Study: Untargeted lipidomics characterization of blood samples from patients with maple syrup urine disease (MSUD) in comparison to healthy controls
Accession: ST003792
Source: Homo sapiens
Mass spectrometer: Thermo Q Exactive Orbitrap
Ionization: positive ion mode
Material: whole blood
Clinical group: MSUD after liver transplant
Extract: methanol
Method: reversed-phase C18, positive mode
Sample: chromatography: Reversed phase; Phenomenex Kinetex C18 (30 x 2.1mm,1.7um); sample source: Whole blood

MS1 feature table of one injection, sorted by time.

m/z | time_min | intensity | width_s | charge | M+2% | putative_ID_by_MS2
372.8288 | 0.30 | 3.9e5 | 4 | - | - |
614.8469 | 0.30 | 3.8e5 | 5 | - | - |
686.7824 | 0.30 | 3.8e5 | 6 | - | - |
406.8264 | 0.30 | 3.8e5 | 6 | - | - |
650.7851 | 0.30 | 3.8e5 | 4 | - | - |
970.8094 | 0.30 | 3.7e5 | 5 | - | - |
552.8087 | 0.30 | 3.7e5 | 4 | - | - |
768.7849 | 0.30 | 3.7e5 | 5 | - | - |
644.9313 | 0.30 | 3.7e5 | 6 | - | - |
604.7782 | 0.30 | 3.7e5 | 6 | - | - |
890.8054 | 0.30 | 3.6e5 | 5 | - | - |
742.9083 | 0.30 | 3.4e5 | 6 | - | - |
516.8694 | 0.30 | 3.4e5 | 5 | - | - |
716.8146 | 0.30 | 3.3e5 | 4 | - | - |
180.9662 | 0.30 | 3.3e5 | 5 | - | - |
752.8102 | 0.30 | 3.3e5 | 5 | - | - |
598.8725 | 0.30 | 3.3e5 | 5 | - | - |
726.7995 | 0.30 | 3.2e5 | 5 | - | - |
986.7832 | 0.30 | 3.1e5 | 5 | - | - |
342.8786 | 0.30 | 3.1e5 | 7 | - | - |
162.8993 | 0.30 | 3.0e5 | 5 | - | - |
418.8921 | 0.30 | 2.9e5 | 6 | - | - |
302.9045 | 0.30 | 2.9e5 | 10 | - | - |
470.8058 | 0.30 | 2.8e5 | 4 | - | - |
782.7591 | 0.30 | 2.8e5 | 5 | - | - |
532.8425 | 0.30 | 2.7e5 | 5 | - | - |
144.9273 | 0.30 | 2.7e5 | 6 | - | - |
814.7909 | 0.30 | 2.7e5 | 4 | - | - |
904.7807 | 0.30 | 2.6e5 | 5 | - | - |
700.7558 | 0.30 | 2.6e5 | 4 | - | - |
954.8361 | 0.30 | 2.6e5 | 5 | - | - |
636.8102 | 0.30 | 2.5e5 | 4 | - | - |
858.8565 | 0.30 | 2.5e5 | 5 | - | - |
454.8893 | 0.30 | 2.5e5 | 5 | - | - |
840.8847 | 0.30 | 2.5e5 | 5 | - | - |
358.8527 | 0.30 | 2.5e5 | 4 | - | - |
276.9076 | 0.30 | 2.4e5 | 4 | - | - |
318.8781 | 0.30 | 2.3e5 | 6 | - | - |
784.7594 | 0.30 | 2.3e5 | 5 | - | - |
376.8578 | 0.30 | 2.3e5 | 7 | - | - |
848.7879 | 0.30 | 2.2e5 | 6 | - | - |
542.8832 | 0.30 | 2.2e5 | 7 | - | - |
223.0243 | 0.32 | 3.4e5 | 9 | - | - |
392.8315 | 0.32 | 3.2e5 | 7 | - | - |
238.9131 | 0.32 | 3.1e5 | 6 | - | - |
294.8549 | 0.32 | 2.5e5 | 7 | - | - |
283.0492 | 0.34 | 5.4e5 | 4 | - | - |
278.9513 | 0.36 | 2.7e5 | 14 | - | - |
147.1127 | 0.40 | 2.8e5 | 21 | - | - |
409.2710 | 0.47 | 4.9e5 | 26 | 1 | - |
432.2377 | 0.51 | 5.7e5 | 9 | 1 | 4 |
453.1668 | 0.54 | 9.3e6 | 10 | 1 | 6 |
473.2643 | 0.54 | 1.1e6 | 8 | 1 | 4 |
233.0784 | 0.58 | 2.7e5 | 31 | 1 | - |
387.1926 | 0.60 | 5.9e5 | 5 | 1 | - |
425.1483 | 0.60 | 4.2e5 | 5 | 1 | 7 |
415.2111 | 0.62 | 3.1e6 | 10 | 1 | 4 |
244.1393 | 0.64 | 3.8e5 | 128 | - | - |
378.2400 | 0.67 | 3.4e5 | 7 | 1 | - |
184.0818 | 0.77 | 4.5e5 | 99 | - | - |
165.0509 | 0.77 | 3.5e5 | 65 | - | - |
225.1083 | 0.77 | 3.4e5 | 70 | - | - |
616.1765 | 0.80 | 2.1e6 | 21 | 1 | 10 |
676.2339 | 0.80 | 6.6e5 | 26 | - | - |
677.2371 | 0.86 | 3.0e5 | 30 | 1 | - |
372.3104 | 0.88 | 1.1e6 | 5 | 1 | 3 |
422.3263 | 0.90 | 5.0e5 | 5 | 1 | 5 |
380.2558 | 0.99 | 3.7e6 | 6 | 1 | 2 | SPBP 18:1;O2, C18H38NO5P [M+H]+
468.3084 | 0.99 | 7.1e5 | 5 | 1 | 4 | LPC 14:0, C22H46NO7P [M+H]+
264.2685 | 0.99 | 4.0e5 | 6 | 1 | - |
398.3264 | 1.01 | 6.9e5 | 6 | 1 | - |
382.2715 | 1.12 | 1.8e6 | 7 | 1 | 3 |
494.3239 | 1.12 | 3.2e5 | 7 | 1 | - |
424.3416 | 1.16 | 1.2e7 | 5 | 1 | 4 | C25H46NO4+
448.3417 | 1.16 | 6.1e5 | 5 | 1 | - |
482.3241 | 1.21 | 3.3e5 | 4 | 1 | - |
568.3396 | 1.21 | 3.1e5 | 9 | 1 | - |
544.3398 | 1.23 | 1.1e6 | 5 | 1 | 4 |
520.3398 | 1.25 | 5.7e6 | 5 | 1 | 6 | LPC 18:2, C26H50NO7P [M+H]+
526.2927 | 1.25 | 6.0e5 | 7 | 1 | 6 | LPE 22:6, C27H44NO7P [M+H]+
542.3217 | 1.25 | 2.5e5 | 5 | 1 | - |
558.2955 | 1.25 | 2.4e5 | 5 | 1 | - |
502.2927 | 1.29 | 1.6e6 | 8 | 1 | 5 |
478.2927 | 1.29 | 9.0e5 | 5 | 1 | 4 |
450.3574 | 1.32 | 8.6e5 | 5 | 1 | - | C27H48NO4+
400.3417 | 1.34 | 1.8e7 | 5 | 1 | 4 | C23H46NO4+
528.3081 | 1.36 | 3.1e5 | 8 | 1 | - | LPE 22:5, C27H46NO7P [M+H]+
546.3548 | 1.40 | 5.9e5 | 6 | 1 | - |
496.3388 | 1.42 | 5.7e7 | 5 | 1 | 5 |
426.3568 | 1.42 | 4.2e7 | 5 | 1 | 4 | C25H48NO4+
518.3209 | 1.42 | 2.4e6 | 5 | 1 | - |
534.2948 | 1.42 | 1.4e6 | 5 | 1 | - |
300.2892 | 1.42 | 5.0e5 | 6 | 1 | - |
282.2786 | 1.42 | 4.9e5 | 6 | 1 | - |
448.3388 | 1.42 | 4.7e5 | 5 | 1 | - |
526.3131 | 1.44 | 3.8e6 | 4 | 1 | - | C24H49NO9P+
594.3753 | 1.44 | 2.8e5 | 4 | - | - |
504.3075 | 1.44 | 2.6e5 | 8 | 1 | - |
454.2922 | 1.47 | 5.4e6 | 5 | 1 | 4 |
610.3339 | 1.47 | 2.3e5 | 5 | - | - |
624.3500 | 1.49 | 4.5e5 | 5 | - | - | C29H55NO11P+
284.3308 | 1.49 | 3.0e5 | 8 | 1 | - |
522.3552 | 1.51 | 5.2e6 | 5 | 1 | 5 | LPC 18:1, C26H52NO7P [M+H]+
302.3051 | 1.51 | 2.4e5 | 7 | 1 | - |
452.3733 | 1.53 | 9.2e5 | 5 | 1 | - | C27H50NO4+
414.3574 | 1.53 | 3.7e5 | 8 | 1 | - | CAR 17:0, C24H47NO4 [M+H]+
614.4832 | 1.53 | 2.5e5 | 23 | 1 | - |
480.3084 | 1.55 | 4.0e6 | 5 | 1 | 4 |
570.4570 | 1.55 | 2.8e5 | 27 | 1 | 6 |
482.3604 | 1.58 | 1.2e6 | 5 | - | - | C24H53NO6P+
530.3240 | 1.58 | 4.1e5 | 7 | 1 | 8 | LPE 22:4, C27H48NO7P [M+H]+
526.4309 | 1.58 | 3.7e5 | 26 | 1 | 5 |
510.3554 | 1.60 | 7.2e5 | 7 | 1 | 5 |
482.4047 | 1.60 | 3.6e5 | 31 | 1 | 5 | C25H56NO7+
548.3709 | 1.60 | 2.4e5 | 5 | 1 | - |
438.2978 | 1.62 | 3.1e6 | 4 | 1 | - | LPE O-16:1, C21H44NO6P [M+H]+
650.4387 | 1.62 | 4.5e5 | 5 | - | - |
508.3762 | 1.64 | 9.1e5 | 4 | 1 | - |
438.3786 | 1.66 | 3.3e5 | 33 | 1 | - | C23H52NO6+
330.3364 | 1.66 | 2.9e5 | 7 | 1 | - |
428.3732 | 1.68 | 1.2e7 | 4 | 1 | 4 |
464.3134 | 1.68 | 1.8e6 | 4 | 1 | - |
394.3526 | 1.68 | 2.2e5 | 30 | - | - | C21H48NO5+
589.3268 | 1.71 | 2.7e5 | 5 | - | - |
524.3704 | 1.75 | 2.7e7 | 4 | 1 | 5 | C26H55NO7P+
546.3522 | 1.75 | 3.4e6 | 4 | 1 | - | LPC 18:0, C26H54NO7P [M+Na]+
562.3263 | 1.75 | 1.3e6 | 4 | - | - |
482.3238 | 1.79 | 4.9e6 | 4 | 1 | 5 |
550.3863 | 1.79 | 3.9e5 | 4 | - | - | LPC 20:1, C28H56NO7P [M+H]+
430.3889 | 1.82 | 4.0e5 | 7 | 1 | - |
876.5220 | 1.82 | 3.1e5 | 8 | 1 | 21 |
654.3312 | 1.86 | 1.3e7 | 4 | 1 | - |
724.4091 | 1.86 | 3.9e6 | 4 | 1 | - |
637.3047 | 1.86 | 3.7e6 | 4 | - | - |
738.4248 | 1.86 | 1.6e6 | 4 | - | - |
256.2633 | 1.88 | 7.3e5 | 22 | 1 | - |
860.5273 | 1.90 | 3.4e5 | 14 | 1 | - |
466.3291 | 1.92 | 3.6e6 | 4 | 1 | - | C23H48NO6P [M+H]+
464.3162 | 1.95 | 3.2e5 | 13 | 1 | 26 |
770.5981 | 1.99 | 2.6e5 | 8 | 1 | 11 |
358.3678 | 2.01 | 8.2e5 | 5 | 1 | - | C22H48NO2+
726.5720 | 2.01 | 2.8e5 | 8 | 1 | 12 |
363.2526 | 2.03 | 4.8e5 | 11 | 1 | - |
552.4023 | 2.03 | 4.6e5 | 5 | - | - | LPC 20:0, C28H58NO7P [M+H]+
682.5458 | 2.03 | 3.4e5 | 8 | 1 | 8 |
638.5197 | 2.06 | 3.3e5 | 8 | 1 | 8 |
594.4934 | 2.08 | 3.4e5 | 8 | 1 | - |
790.5582 | 2.10 | 2.9e6 | 7 | 1 | 12 | C42H81NO10P+
844.5326 | 2.10 | 4.4e5 | 11 | 1 | 27 |
550.4674 | 2.10 | 3.5e5 | 8 | 1 | - |
812.5405 | 2.10 | 2.9e5 | 7 | 1 | - | C42H80NNaO10P+
284.2946 | 2.12 | 7.3e5 | 11 | 1 | - |
816.5735 | 2.14 | 4.3e5 | 8 | 1 | - |
788.5424 | 2.14 | 4.1e5 | 7 | 1 | - |
367.3358 | 2.14 | 3.0e5 | 4 | - | - | C27H43+
506.4413 | 2.14 | 2.8e5 | 8 | 1 | - |
401.3412 | 2.16 | 2.7e6 | 5 | 1 | - | C27H45O2+
774.5272 | 2.16 | 2.5e5 | 8 | 1 | - |
814.5577 | 2.16 | 2.4e5 | 12 | 1 | - |
956.5250 | 2.19 | 2.4e5 | 5 | - | - |
826.5214 | 2.23 | 2.7e5 | 5 | 1 | - |
391.2837 | 2.25 | 2.2e7 | 6 | 1 | - |
478.3887 | 2.25 | 5.2e6 | 8 | 1 | 6 |
449.3369 | 2.25 | 2.6e6 | 9 | 1 | 5 |
413.2657 | 2.25 | 2.3e6 | 6 | 1 | 4 |
492.4042 | 2.25 | 1.4e6 | 8 | 1 | 5 |
429.2398 | 2.25 | 1.4e6 | 6 | 1 | 6 |
464.3730 | 2.25 | 1.2e6 | 8 | 1 | 5 | C28H50NO4+
450.3573 | 2.25 | 5.1e5 | 8 | 1 | - |
803.5413 | 2.25 | 4.3e5 | 4 | 1 | 11 |
436.3417 | 2.25 | 4.2e5 | 6 | 1 | - |
476.3732 | 2.25 | 2.9e5 | 6 | 1 | - |
798.5270 | 2.25 | 2.7e5 | 13 | 1 | - |
149.0232 | 2.27 | 1.1e6 | 6 | 1 | - |
209.0807 | 2.27 | 1.1e6 | 6 | 1 | - |
191.0700 | 2.27 | 1.1e6 | 6 | 1 | - | C11H11O3+
818.5888 | 2.27 | 1.0e6 | 6 | 1 | 12 |
279.1588 | 2.27 | 8.3e5 | 8 | 1 | - |
783.5727 | 2.27 | 4.9e5 | 6 | 1 | - |
167.0338 | 2.27 | 4.5e5 | 6 | - | - |
217.1045 | 2.27 | 2.9e5 | 68 | - | - |
251.1275 | 2.27 | 2.6e5 | 6 | - | - | C14H19O4+
800.5418 | 2.27 | 2.4e5 | 14 | - | - |
843.6570 | 2.27 | 2.3e5 | 5 | 1 | - |
371.3151 | 2.29 | 1.4e7 | 5 | 1 | 3 | Di(2-ethylhexyl) adipate, C22H42O4 [M+H]+
388.3417 | 2.29 | 2.7e6 | 5 | 1 | 3 | C22H46NO4+
393.2975 | 2.29 | 1.8e6 | 8 | 1 | - |
458.4198 | 2.29 | 1.6e6 | 6 | 1 | - |
774.5623 | 2.29 | 9.9e5 | 6 | 1 | - |
409.2710 | 2.29 | 8.4e5 | 5 | 1 | - |
259.1901 | 2.29 | 5.5e5 | 5 | 1 | - |
429.3682 | 2.29 | 5.0e5 | 6 | 1 | - |
444.4042 | 2.29 | 4.9e5 | 6 | 1 | - |
430.3888 | 2.29 | 4.4e5 | 9 | 1 | - |
472.4356 | 2.29 | 4.2e5 | 5 | 1 | - |
301.2369 | 2.29 | 2.8e5 | 5 | - | - | C17H33O4+
416.3729 | 2.29 | 2.6e5 | 6 | - | - |
647.5114 | 2.32 | 3.6e6 | 4 | 1 | - |
772.5471 | 2.32 | 1.2e6 | 8 | 1 | - |
856.5109 | 2.34 | 3.7e6 | 4 | 1 | 16 |
650.4750 | 2.34 | 5.7e5 | 4 | - | - | PC 26:0, C34H68NO8P [M+H]+
832.5110 | 2.36 | 2.1e6 | 4 | 1 | - | PS 40:8, C46H74NO10P [M+H]+
368.4248 | 2.36 | 7.2e5 | 9 | 1 | - |
798.5626 | 2.36 | 3.5e5 | 10 | 1 | - |
405.2994 | 2.36 | 3.2e5 | 8 | 1 | - |
708.4141 | 2.38 | 6.3e6 | 4 | 1 | - |
679.3626 | 2.38 | 5.8e6 | 4 | 1 | 17 |
638.3361 | 2.38 | 4.4e6 | 4 | 1 | - |
338.3412 | 2.38 | 4.0e6 | 4 | 1 | - |
673.5271 | 2.38 | 3.3e6 | 4 | 1 | - | SM 32:2;O2, C37H73N2O6P [M+H]+
621.3096 | 2.38 | 2.6e6 | 4 | - | - | C33H51O7P2+
722.4295 | 2.38 | 2.5e6 | 4 | 1 | - |
153.1386 | 2.38 | 1.2e6 | 70 | - | - | C9H17N2+
984.5558 | 2.38 | 9.0e5 | 5 | 1 | 21 |
130.1591 | 2.38 | 7.8e5 | 83 | - | - | C8H20N+
592.4694 | 2.38 | 3.1e5 | 4 | - | - |
776.5761 | 2.40 | 3.5e5 | 10 | 1 | - |
808.5112 | 2.42 | 1.2e6 | 6 | 1 | - | PS 38:6, C44H74NO10P [M+H]+
661.5270 | 2.42 | 1.1e6 | 4 | - | - | SM 31:1;O2, C36H73N2O6P [M+H]+
419.3151 | 2.44 | 5.1e6 | 8 | 1 | 5 | C26H43O4+
876.5581 | 2.44 | 1.4e6 | 4 | 1 | - |
506.4203 | 2.44 | 1.2e6 | 8 | 1 | 6 |
139.1229 | 2.44 | 1.2e6 | 70 | - | - | C8H15N2+
719.5685 | 2.44 | 5.0e5 | 4 | - | - | C39H79N2O7P [M+H]+
441.2971 | 2.44 | 4.4e5 | 8 | 1 | - |
512.4670 | 2.44 | 3.7e5 | 4 | - | - | C31H62NO4+
599.5026 | 2.44 | 3.6e5 | 4 | - | - |
520.4357 | 2.44 | 3.1e5 | 8 | 1 | - |
859.5302 | 2.44 | 3.0e5 | 8 | - | - |
457.2710 | 2.44 | 2.8e5 | 8 | 1 | - |
834.5268 | 2.47 | 2.6e6 | 5 | 1 | - |
784.5117 | 2.47 | 1.8e6 | 5 | 1 | - |
477.3684 | 2.47 | 1.4e6 | 6 | 1 | 5 |
687.5429 | 2.47 | 5.4e5 | 4 | 1 | - | SM 33:2;O2, C38H75N2O6P [M+H]+
802.5934 | 2.47 | 4.5e5 | 14 | 1 | - |
760.5115 | 2.47 | 3.9e5 | 4 | - | - | C40H74NO10P [M+H]+
902.5740 | 2.49 | 6.8e5 | 5 | 1 | - |
717.5532 | 2.49 | 3.8e5 | 5 | - | - |
860.5403 | 2.49 | 3.4e5 | 6 | 1 | - |
625.5181 | 2.49 | 2.3e5 | 5 | 1 | - |
675.5424 | 2.51 | 5.1e7 | 4 | 1 | - | SM 32:1;O2, C37H75N2O6P [M+H]+
810.5267 | 2.51 | 9.6e6 | 5 | 1 | - | PS 38:5, C44H76NO10P [M+H]+
786.5266 | 2.51 | 1.1e6 | 4 | 1 | - | PS 36:3, C42H76NO10P [M+H]+
832.5086 | 2.51 | 3.0e5 | 6 | - | - |
728.5209 | 2.51 | 2.9e5 | 4 | 1 | - | PC 32:3, C40H74NO8P [M+H]+
713.4968 | 2.51 | 2.7e5 | 5 | - | - |
678.5056 | 2.53 | 1.9e6 | 4 | 1 | - | PC 28:0, C36H72NO8P [M+H]+
798.5265 | 2.53 | 9.7e5 | 5 | 1 | - | PS 37:4, C43H76NO10P [M+H]+
130.1590 | 2.53 | 7.3e5 | 14 | - | - |
800.5785 | 2.53 | 6.9e5 | 8 | 1 | - |
433.3306 | 2.53 | 4.6e5 | 9 | 1 | - |
739.5108 | 2.53 | 3.7e5 | 5 | - | - |
552.1959 | 2.53 | 3.5e5 | 5 | - | - |
862.5551 | 2.53 | 2.4e5 | 9 | - | - |
824.5416 | 2.53 | 2.4e5 | 8 | 1 | - | PS 39:5, C45H78NO10P [M+H]+
701.5579 | 2.55 | 4.6e7 | 4 | 1 | 10 | SM 34:2;O2, C39H77N2O6P [M+H]+
690.5058 | 2.55 | 3.5e6 | 4 | 1 | - | C37H73NO8P+
714.5052 | 2.55 | 1.5e6 | 5 | 1 | - |
575.5023 | 2.55 | 6.3e5 | 4 | 1 | - |
825.6465 | 2.55 | 2.4e5 | 6 | 1 | - |
836.5420 | 2.57 | 3.6e7 | 5 | 1 | - |
762.5267 | 2.57 | 2.7e6 | 4 | - | - | PS 34:1, C40H76NO10P [M+H]+
801.5508 | 2.57 | 2.4e6 | 4 | 1 | - |
778.5365 | 2.57 | 1.7e6 | 5 | 1 | - | C44H76NO8P [M+H]+
858.5234 | 2.57 | 6.0e5 | 5 | 1 | - |
740.5202 | 2.57 | 5.8e5 | 5 | - | - |
829.6772 | 2.57 | 5.7e5 | 5 | 1 | 17 |
651.5331 | 2.57 | 4.8e5 | 6 | - | - |
928.5897 | 2.57 | 2.4e5 | 5 | - | - |
812.5422 | 2.59 | 6.4e7 | 5 | 1 | - |
689.5580 | 2.59 | 3.6e7 | 4 | 1 | - |
904.5892 | 2.59 | 4.4e6 | 5 | 1 | 26 |
754.5367 | 2.59 | 3.3e6 | 4 | 1 | - |
429.3720 | 2.59 | 2.3e6 | 5 | 1 | - | C29H49O2+
627.5334 | 2.59 | 1.9e6 | 5 | 1 | - |
887.5624 | 2.59 | 8.2e5 | 6 | - | - |
880.5896 | 2.59 | 6.5e5 | 5 | 1 | - | PI 36:2, C45H83O13P [M+NH4]+
716.5206 | 2.59 | 6.2e5 | 5 | - | - | C39H75NO8P+
603.5333 | 2.59 | 3.7e5 | 4 | 1 | - |
775.5676 | 2.59 | 3.0e5 | 5 | - | - |
863.5619 | 2.59 | 2.5e5 | 6 | - | - |
838.5564 | 2.61 | 2.0e7 | 6 | 1 | - |
730.5367 | 2.61 | 1.6e7 | 5 | 1 | - | C40H77NO8P+
788.5423 | 2.61 | 5.8e6 | 5 | 1 | - | PS 36:2, C42H78NO10P [M+H]+
447.3462 | 2.61 | 3.2e6 | 6 | 1 | 4 |
719.5684 | 2.61 | 3.0e6 | 4 | 1 | - |
826.5576 | 2.61 | 1.9e6 | 5 | 1 | 16 |
727.5735 | 2.61 | 1.7e6 | 5 | 1 | - | SM 36:3;O2, C41H79N2O6P [M+H]+
721.5835 | 2.61 | 1.3e6 | 5 | 1 | - |
804.5525 | 2.61 | 1.1e6 | 6 | 1 | - |
834.5242 | 2.61 | 7.9e5 | 6 | 1 | - |
827.6617 | 2.61 | 7.7e5 | 5 | 1 | - |
854.5702 | 2.61 | 4.5e5 | 8 | - | - | PC 42:10, C50H80NO8P [M+H]+
736.4894 | 2.61 | 2.6e5 | 4 | - | - |
830.5677 | 2.64 | 2.2e6 | 4 | 1 | - |
505.3992 | 2.64 | 4.4e5 | 9 | 1 | - |
534.4511 | 2.64 | 3.5e5 | 9 | 1 | - |
860.5397 | 2.64 | 2.6e5 | 5 | - | - |
889.5735 | 2.64 | 2.3e5 | 5 | - | - |
814.5536 | 2.66 | 1.6e7 | 8 | 1 | 13 |
756.5522 | 2.66 | 1.5e7 | 5 | 1 | - |
780.5522 | 2.66 | 1.5e7 | 5 | 1 | - |
692.5211 | 2.66 | 2.4e6 | 5 | 1 | - |
577.5180 | 2.66 | 6.4e5 | 6 | 1 | - |
822.5613 | 2.66 | 3.1e5 | 5 | 1 | - |
703.5730 | 2.68 | 2.8e8 | 4 | 1 | 11 |
862.6227 | 2.68 | 4.0e6 | 4 | - | - | Hex2Cer 34:1;O2, C46H87NO13 [M+H]+
725.5550 | 2.68 | 2.2e6 | 8 | - | - |
1486.1372 | 2.68 | 1.2e6 | 4 | 1 | - |
1467.0980 | 2.68 | 4.1e5 | 6 | - | - |
769.5543 | 2.68 | 4.0e5 | 8 | - | - |
856.5820 | 2.68 | 2.5e5 | 6 | - | - |
706.5362 | 2.70 | 7.1e6 | 5 | 1 | - | PC 30:0, C38H76NO8P [M+H]+
462.1454 | 2.70 | 5.5e6 | 5 | 1 | 25 |
738.5047 | 2.70 | 4.8e6 | 5 | 1 | - | PE 36:5, C41H72NO8P [M+H]+
744.5519 | 2.70 | 4.0e6 | 5 | 1 | - | C41H78NO8P [M+H]+
445.1190 | 2.70 | 2.0e6 | 4 | - | - |
447.1163 | 2.70 | 4.4e5 | 4 | - | - |
605.5477 | 2.70 | 4.3e5 | 9 | 1 | - |
806.5671 | 2.72 | 1.5e8 | 4 | 1 | 20 |
732.5518 | 2.72 | 3.1e7 | 6 | 1 | 11 |
729.5885 | 2.72 | 2.6e7 | 6 | 1 | 12 | SM 36:2;O2, C41H81N2O6P [M+H]+
790.5580 | 2.72 | 1.7e7 | 5 | 1 | - |
840.5721 | 2.72 | 1.0e7 | 6 | 1 | 15 |
864.6215 | 2.72 | 4.8e6 | 4 | - | - |
770.5661 | 2.72 | 2.4e6 | 5 | 1 | - | C43H80NO8P [M+H]+
714.5053 | 2.72 | 1.7e6 | 5 | 1 | - | PE 34:3, C39H72NO8P [M+H]+
866.6291 | 2.72 | 8.5e5 | 6 | - | - |
719.5393 | 2.72 | 7.5e5 | 5 | - | - |
746.5090 | 2.72 | 3.5e5 | 5 | - | - |
461.3615 | 2.72 | 2.7e5 | 10 | - | - |
782.5670 | 2.74 | 2.2e8 | 4 | 1 | - |
706.5899 | 2.74 | 1.2e7 | 5 | 1 | - |
832.5823 | 2.74 | 6.4e6 | 5 | 1 | - | C48H82NO8P [M+H]+
816.6196 | 2.74 | 5.1e6 | 4 | - | - |
369.3506 | 2.74 | 3.9e6 | 8 | 1 | - |
840.6186 | 2.74 | 2.4e6 | 5 | 1 | - |
755.6045 | 2.74 | 9.6e5 | 4 | - | - | SM 38:3;O2, C43H83N2O6P [M+H]+
804.5472 | 2.74 | 8.3e5 | 5 | - | - |
866.5857 | 2.74 | 5.8e5 | 5 | - | - |
1462.1359 | 2.74 | 4.4e5 | 4 | - | - |
195.6394 | 2.74 | 4.0e5 | 4 | - | - |
820.5224 | 2.74 | 3.1e5 | 6 | - | - |
149.0231 | 2.74 | 2.4e5 | 5 | - | - |
758.5674 | 2.76 | 5.7e8 | 5 | 1 | 12 |
764.5201 | 2.76 | 2.4e7 | 5 | 1 | - | C41H76NNaO8P+
717.5885 | 2.76 | 6.3e6 | 5 | - | - | SM 35:1;O2, C40H81N2O6P [M+H]+
720.5520 | 2.76 | 3.0e6 | 6 | 1 | - |
690.5053 | 2.76 | 1.3e6 | 5 | 1 | - |
796.5220 | 2.76 | 1.2e6 | 4 | - | - |
700.5700 | 2.76 | 5.0e5 | 5 | - | - | HexCer 34:1;O2, C40H77NO8 [M+H]+
858.5994 | 2.76 | 4.0e5 | 8 | - | - |
773.5277 | 2.76 | 2.9e5 | 10 | - | - |
740.5213 | 2.78 | 4.5e7 | 4 | 1 | - |
790.5359 | 2.78 | 9.0e6 | 4 | 1 | - |
722.5105 | 2.78 | 4.3e6 | 5 | 1 | - | C41H73NO7P+
746.5678 | 2.78 | 4.0e6 | 5 | 1 | - |
820.5839 | 2.78 | 8.7e5 | 4 | - | - | C47H83NO8P+
762.5041 | 2.78 | 4.8e5 | 8 | - | - |
784.5829 | 2.80 | 1.6e8 | 5 | 1 | - |
766.5371 | 2.80 | 5.8e7 | 4 | 1 | - |
716.5213 | 2.80 | 2.3e7 | 5 | - | - | C39H75NO8P+
796.5829 | 2.80 | 3.0e6 | 4 | 1 | - | C45H83NO8P+
718.5281 | 2.80 | 2.5e6 | 5 | - | - |
842.6352 | 2.80 | 1.4e6 | 4 | - | - |
816.5521 | 2.80 | 3.1e5 | 7 | - | - |
860.6147 | 2.80 | 2.3e5 | 6 | - | - |
734.5681 | 2.82 | 1.6e8 | 4 | 1 | 12 |
731.6049 | 2.82 | 5.5e7 | 4 | 1 | 11 | SM 36:1;O2, C41H83N2O6P [M+H]+
742.5357 | 2.82 | 2.8e7 | 5 | 1 | - | C41H77NO8P+
748.5262 | 2.82 | 1.8e7 | 5 | 1 | - | C43H75NO7P+
772.5833 | 2.82 | 1.3e7 | 5 | 1 | - |
742.5726 | 2.82 | 7.0e6 | 4 | 1 | - |
792.5879 | 2.82 | 3.3e6 | 5 | 1 | - |
818.6029 | 2.82 | 1.8e6 | 4 | 1 | - | PC O-40:7, C48H84NO7P [M+H]+
1476.0921 | 2.82 | 1.6e6 | 7 | - | - |
756.5499 | 2.82 | 1.5e6 | 5 | 1 | - |
822.5979 | 2.82 | 4.4e5 | 5 | - | - |
760.5832 | 2.84 | 4.0e8 | 4 | 1 | 12 | C42H82NO8P [M+H]+
768.5879 | 2.84 | 1.1e7 | 5 | 1 | - |
774.5412 | 2.84 | 9.3e6 | 4 | 1 | - | C45H77NO7P+
184.0730 | 2.84 | 5.6e6 | 13 | - | - | C5H15NO4P+
754.5360 | 2.84 | 1.2e6 | 5 | 1 | - | PE 37:4, C42H76NO8P [M+H]+
185.0570 | 2.84 | 8.6e5 | 6 | - | - |
190.1433 | 2.84 | 7.0e5 | 4 | - | - |
124.9998 | 2.84 | 3.1e5 | 13 | - | - |
844.6084 | 2.84 | 2.3e5 | 6 | - | - |
724.5260 | 2.87 | 3.1e7 | 5 | 1 | 15 |
834.5985 | 2.87 | 1.8e7 | 5 | 1 | - |
794.6036 | 2.87 | 1.1e7 | 5 | 1 | - | PC O-38:5, C46H84NO7P [M+H]+
757.6205 | 2.87 | 8.0e6 | 5 | 1 | - | SM 38:2;O2, C43H85N2O6P [M+H]+
536.1642 | 2.87 | 6.5e6 | 5 | 1 | - |
783.6354 | 2.87 | 5.0e6 | 4 | 1 | - | C45H87N2O6P [M+H]+
770.6023 | 2.87 | 4.1e6 | 9 | 1 | - |
700.5255 | 2.87 | 2.9e6 | 4 | 1 | - | C39H75NO7P+
692.5211 | 2.87 | 1.8e6 | 5 | - | - | PE 32:0, C37H74NO8P [M+H]+
798.5967 | 2.87 | 1.7e6 | 6 | 1 | - |
1335.8477 | 2.87 | 1.0e6 | 4 | - | - |
798.5389 | 2.87 | 9.4e5 | 4 | 1 | - |
819.6407 | 2.87 | 6.8e5 | 5 | - | - |
